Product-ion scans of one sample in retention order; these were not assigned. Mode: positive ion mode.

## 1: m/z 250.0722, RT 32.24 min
ABUNDANT [> 30 %]: 236.0620	250.0727 | LESS ABUNDANT [10–30 %]: 235.0490	171.1045	57.0708 | LOW ABUNDANCE [≤ 10 %]: 202.0690	203.0761	189.0609

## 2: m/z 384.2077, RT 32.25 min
ABUNDANT [> 30 %]: 171.1045	203.0944	174.0916 | LESS ABUNDANT [10–30 %]: 160.0760	306.0823	321.1060 | LOW ABUNDANCE [≤ 10 %]: 175.0995	384.2074	132.0811	219.0715	170.0966	188.0708

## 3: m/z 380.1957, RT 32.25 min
ABUNDANT [> 30 %]: 129.0187	185.0813	186.0847	130.0220 | LESS ABUNDANT [10–30 %]: 57.0708	187.0863 | LOW ABUNDANCE [≤ 10 %]: 157.0137	131.0230	212.0079	268.0705	240.0389	189.0056	245.0678	260.1571	158.0168	297.0644	236.0620

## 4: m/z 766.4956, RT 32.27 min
ABUNDANT [> 30 %]: 185.0812	129.0186 | LESS ABUNDANT [10–30 %]: 259.1541	405.1638	406.1667 | LOW ABUNDANCE [≤ 10 %]: 223.0640	157.0133	186.0844	383.2048	299.0615	174.0917	167.0558	427.0599

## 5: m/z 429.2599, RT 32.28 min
ABUNDANT [> 30 %]: 311.2949 | LESS ABUNDANT [10–30 %]: 69.0455	98.9848 | LOW ABUNDANCE [≤ 10 %]: 312.2986

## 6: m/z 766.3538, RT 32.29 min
ABUNDANT [> 30 %]: 185.0813	129.0186 | LESS ABUNDANT [10–30 %]: 259.1544	405.1645 | LOW ABUNDANCE [≤ 10 %]: 406.1676	223.0640	157.0133	186.0840	299.0627	383.2045

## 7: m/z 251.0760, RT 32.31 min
ABUNDANT [> 30 %]: 236.0621 | LESS ABUNDANT [10–30 %]: 171.1045	237.0630	235.0490 | LOW ABUNDANCE [≤ 10 %]: 170.0970

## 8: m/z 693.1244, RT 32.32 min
ABUNDANT [> 30 %]: 172.1157	116.0533 | LESS ABUNDANT [10–30 %]: 57.0707	59.9911	173.1191 | LOW ABUNDANCE [≤ 10 %]: 117.0568	174.1112

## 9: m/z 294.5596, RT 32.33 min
ABUNDANT [> 30 %]: 203.0767	235.0486 | LESS ABUNDANT [10–30 %]: 167.9939	188.0533	204.0801	149.0236 | LOW ABUNDANCE [≤ 10 %]: 278.1034	69.0719	57.0719	161.0964	279.1809	221.1180	109.1018	83.0875	123.0810	277.2147	225.0972	95.0874	71.0875	150.0268	157.0497	202.0689	236.0520	205.0713

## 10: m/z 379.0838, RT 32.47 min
ABUNDANT [> 30 %]: 185.0812	129.0186	266.9592 | LESS ABUNDANT [10–30 %]: 149.0235	248.9483	222.9688	186.0842 | LOW ABUNDANCE [≤ 10 %]: 130.0220	171.1043	57.0708	157.0134	204.9588

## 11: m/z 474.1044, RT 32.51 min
ABUNDANT [> 30 %]: 320.1226 | LESS ABUNDANT [10–30 %]: 151.9660	88.0223	119.9941	256.1605	241.1371	321.1261 | LOW ABUNDANCE [≤ 10 %]: 353.1020	271.1475

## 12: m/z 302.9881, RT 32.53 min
ABUNDANT [> 30 %]: 302.9887 | LESS ABUNDANT [10–30 %]: 171.0143	225.0976 | LOW ABUNDANCE [≤ 10 %]: 237.0976	165.9783	153.0037	167.9739	166.9816	253.0746	207.0871	155.0194	241.2360	219.0869	226.0989	172.0142	221.1031	209.1025	57.0708	279.1804	88.0221	297.0659	279.0547	285.1684	172.0757	254.0790	235.0651	280.1835	109.1017	271.0851	137.0090	69.0706	238.0996	95.0860	157.0891	208.0900	123.1176

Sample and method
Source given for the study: environmental samples
Material: fracking fluid
Method: amino acid targeted analysis
Title: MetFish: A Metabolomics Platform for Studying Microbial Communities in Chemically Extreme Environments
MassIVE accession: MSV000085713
